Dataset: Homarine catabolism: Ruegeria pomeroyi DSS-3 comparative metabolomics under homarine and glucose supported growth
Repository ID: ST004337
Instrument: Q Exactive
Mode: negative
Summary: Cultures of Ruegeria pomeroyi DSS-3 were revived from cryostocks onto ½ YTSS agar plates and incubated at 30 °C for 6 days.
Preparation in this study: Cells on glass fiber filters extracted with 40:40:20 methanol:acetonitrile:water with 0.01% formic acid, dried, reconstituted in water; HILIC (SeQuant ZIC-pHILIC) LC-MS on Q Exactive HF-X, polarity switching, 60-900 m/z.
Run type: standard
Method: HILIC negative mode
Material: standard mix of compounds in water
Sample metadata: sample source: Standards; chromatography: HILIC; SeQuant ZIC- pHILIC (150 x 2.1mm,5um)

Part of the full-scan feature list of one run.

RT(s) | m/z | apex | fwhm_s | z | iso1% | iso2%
577 | 136.032 | 5.0e5 | 17 | - | - | -
582 | 109.039 | 8.8e5 | 5 | - | - | -
589 | 141.066 | 3.7e6 | 14 | - | - | -
589 | 61.987 | 1.2e6 | 6 | - | - | -
590 | 80.964 | 5.2e5 | 21 | - | - | -
592 | 61.995 | 3.9e6 | 3 | - | - | -
592 | 381.151 | 3.9e5 | 10 | 1 | 15 | -
593 | 160.061 | 5.0e6 | 14 | 1 | 8 | -
593 | 61.987 | 1.2e6 | 5 | - | - | -
593 | 142.050 | 9.2e5 | 15 | 1 | 9 | -
593 | 116.071 | 4.2e5 | 14 | - | - | -
594 | 262.093 | 8.1e5 | 17 | - | - | -
599 | 107.035 | 1.1e6 | 21 | 1 | 5 | -
600 | 132.056 | 8.4e5 | 29 | - | - | -
602 | 344.040 | 3.6e6 | 15 | 1 | 11 | 2
605 | 239.115 | 2.6e6 | 20 | 1 | 12 | -
610 | 61.995 | 4.3e6 | 29 | - | - | -
610 | 378.107 | 8.9e5 | 10 | 1 | 11 | -
611 | 124.006 | 8.6e6 | 17 | 1 | 2 | 5
611 | 253.093 | 5.1e6 | 14 | 1 | 10 | 2
612 | 548.177 | 8.4e5 | 20 | - | - | -
613 | 80.964 | 7.8e5 | 38 | - | - | -
615 | 83.024 | 1.3e6 | 10 | - | - | -
615 | 109.040 | 1.3e6 | 11 | 1 | 6 | -
615 | 68.013 | 4.9e5 | 5 | - | - | -
615 | 65.013 | 4.8e5 | 9 | - | - | -
615 | 82.040 | 4.1e5 | 5 | - | - | -
617 | 61.987 | 1.4e6 | 35 | - | - | -
621 | 61.995 | 3.6e6 | 4 | - | - | -
622 | 61.995 | 4.1e6 | 4 | - | - | -
622 | 139.960 | 1.2e6 | 14 | - | - | -
626 | 94.979 | 6.1e6 | 509 | - | - | -
626 | 81.045 | 6.5e5 | 5 | - | - | -
627 | 76.969 | 7.1e5 | 83 | - | - | -
633 | 181.071 | 7.8e6 | 13 | 1 | 7 | 1
634 | 61.995 | 4.0e6 | 26 | - | - | -
637 | 61.987 | 1.4e6 | 18 | - | - | -
639 | 195.050 | 8.1e6 | 27 | 1 | 7 | 1
640 | 75.008 | 7.8e5 | 21 | - | - | -
643 | 106.040 | 6.9e6 | 6 | 1 | 6 | -
